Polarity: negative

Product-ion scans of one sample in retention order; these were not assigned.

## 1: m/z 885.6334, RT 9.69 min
mz,norm. int.
885.634,1.000
602.283,0.030
601.280,0.094
600.326,0.029
599.322,0.090
583.318,0.036
582.315,0.156
581.312,0.473
439.227,0.065
437.269,0.038
421.263,0.024
420.261,0.127
419.258,0.471
304.237,0.062
303.233,0.301
297.038,0.071
284.268,0.043
283.265,0.298
259.244,0.028
259.023,0.026
242.016,0.035
241.012,0.428
223.001,0.111
152.996,0.095

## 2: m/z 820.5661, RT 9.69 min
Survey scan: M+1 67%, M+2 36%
mz,norm. int.
820.564,1.000
790.515,0.007
789.510,0.014
723.500,0.015
419.255,0.007
327.233,0.009
283.264,0.008

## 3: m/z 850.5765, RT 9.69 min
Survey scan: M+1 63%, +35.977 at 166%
mz,norm. int.
850.569,1.000
790.545,0.006

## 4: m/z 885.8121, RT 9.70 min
mz,norm. int.
885.812,0.305
602.284,0.072
601.281,0.190
600.326,0.063
599.322,0.202
583.317,0.075
582.315,0.339
581.311,0.967
439.227,0.146
437.269,0.077
421.263,0.045
420.262,0.252
419.258,1.000
304.237,0.138
303.233,0.639
297.038,0.137
284.268,0.106
283.265,0.648
259.243,0.062
259.022,0.053
242.016,0.065
241.012,0.906
223.001,0.223
152.995,0.178

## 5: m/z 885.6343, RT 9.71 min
mz,norm. int.
885.635,1.000
602.283,0.038
601.280,0.112
600.325,0.034
599.322,0.129
583.318,0.041
582.315,0.196
581.311,0.616
439.227,0.077
437.268,0.054
421.263,0.026
420.262,0.147
419.258,0.628
315.049,0.029
304.237,0.081
303.233,0.373
297.038,0.089
284.268,0.056
283.264,0.372
259.244,0.038
259.023,0.033
242.016,0.039
241.012,0.566
223.002,0.126
152.996,0.112

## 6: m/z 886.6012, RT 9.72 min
mz,norm. int.
816.557,0.126
602.283,0.100
601.279,0.148
600.326,0.090
599.321,0.165
583.316,0.099
582.315,0.471
581.311,0.855
439.227,0.113
420.261,0.375
419.258,0.935
304.237,0.190
303.233,0.679
297.038,0.145
284.268,0.168
283.264,0.757
259.245,0.083
242.016,0.094
241.012,1.000
223.002,0.222
152.996,0.243

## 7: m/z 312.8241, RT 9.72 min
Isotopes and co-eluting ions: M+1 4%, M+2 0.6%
mz,norm. int.
126.905,1.000

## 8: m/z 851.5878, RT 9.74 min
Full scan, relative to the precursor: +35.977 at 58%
mz,norm. int.
851.598,1.000
96.959,0.013

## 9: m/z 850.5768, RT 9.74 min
mz,norm. int.
850.583,1.000
790.545,0.007
96.960,0.012

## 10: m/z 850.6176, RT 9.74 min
mz,norm. int.
850.616,1.000
791.546,0.006
790.543,0.006
568.282,0.006
96.959,0.009

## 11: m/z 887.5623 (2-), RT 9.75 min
mz,norm. int.
891.644,0.103
890.641,0.308
890.579,0.029
889.630,0.162
889.572,0.119
887.562,1.000
817.560,0.025
816.558,0.082
582.315,0.026
581.311,0.019
420.262,0.020
419.258,0.031
304.237,0.014
303.233,0.016
284.268,0.013
283.265,0.028
281.249,0.016
241.012,0.040

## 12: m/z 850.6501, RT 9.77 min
mz,norm. int.
850.651,1.000
848.889,0.009
848.119,0.007
790.543,0.009
568.283,0.017
540.289,0.008
241.004,0.008
96.960,0.032

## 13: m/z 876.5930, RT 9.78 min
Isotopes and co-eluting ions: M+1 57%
mz,norm. int.
876.984,0.006
876.920,0.008
876.849,0.012
876.815,0.019
876.781,0.021
876.744,0.033
876.713,0.036
876.675,0.031
876.591,1.000

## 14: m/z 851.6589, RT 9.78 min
mz,norm. int.
851.660,1.000
96.960,0.051

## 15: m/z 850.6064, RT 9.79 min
mz,norm. int.
850.614,1.000
568.283,0.013
96.960,0.023

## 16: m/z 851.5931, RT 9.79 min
mz,norm. int.
851.595,1.000
568.280,0.017
540.287,0.014
241.003,0.011
96.960,0.048

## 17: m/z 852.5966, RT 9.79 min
mz,norm. int.
852.599,1.000
96.960,0.020

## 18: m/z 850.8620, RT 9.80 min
mz,norm. int.
850.865,1.000
849.156,0.011
848.980,0.008
568.280,0.017
540.287,0.011
522.278,0.008
96.960,0.033

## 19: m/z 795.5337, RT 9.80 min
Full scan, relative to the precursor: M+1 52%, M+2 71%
mz,norm. int.
795.532,1.000
539.292,0.005
511.305,0.007
304.236,0.012
303.233,0.048
283.264,0.015
259.244,0.006

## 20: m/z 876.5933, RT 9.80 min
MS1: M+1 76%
mz,norm. int.
877.051,0.012
876.985,0.032
876.779,0.059
876.714,0.111
876.599,1.000
876.478,0.007
876.369,0.006
875.575,0.011

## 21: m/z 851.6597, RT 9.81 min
mz,norm. int.
851.659,1.000
568.282,0.018
96.960,0.046

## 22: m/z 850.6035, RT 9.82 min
mz,norm. int.
850.614,1.000
848.878,0.006
848.680,0.006
848.373,0.008
568.283,0.010
540.288,0.008
522.274,0.006
241.003,0.006
96.960,0.025

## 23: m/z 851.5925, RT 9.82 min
mz,norm. int.
851.595,1.000
849.948,0.015
568.281,0.022
540.286,0.014
96.960,0.049

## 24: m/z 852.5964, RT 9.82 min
mz,norm. int.
852.597,1.000
96.960,0.014

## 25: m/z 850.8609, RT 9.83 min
mz,norm. int.
850.864,1.000
849.333,0.008
848.921,0.009
848.453,0.008
848.239,0.008
568.282,0.017
540.286,0.009
241.004,0.007
96.959,0.035

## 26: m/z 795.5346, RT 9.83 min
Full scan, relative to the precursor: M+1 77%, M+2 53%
mz,norm. int.
539.290,0.501
304.237,0.219
303.233,1.000
283.265,0.376

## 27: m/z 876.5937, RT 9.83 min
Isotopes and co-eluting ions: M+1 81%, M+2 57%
mz,norm. int.
876.602,1.000
96.959,0.005

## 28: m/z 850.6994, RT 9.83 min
mz,norm. int.
848.987,0.261
848.856,0.226
848.493,0.261
568.282,0.678
540.288,0.314
241.002,0.229
96.960,1.000

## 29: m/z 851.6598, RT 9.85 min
mz,norm. int.
96.960,1.000

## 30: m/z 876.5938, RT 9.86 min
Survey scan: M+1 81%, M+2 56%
mz,norm. int.
876.601,1.000
795.529,0.005
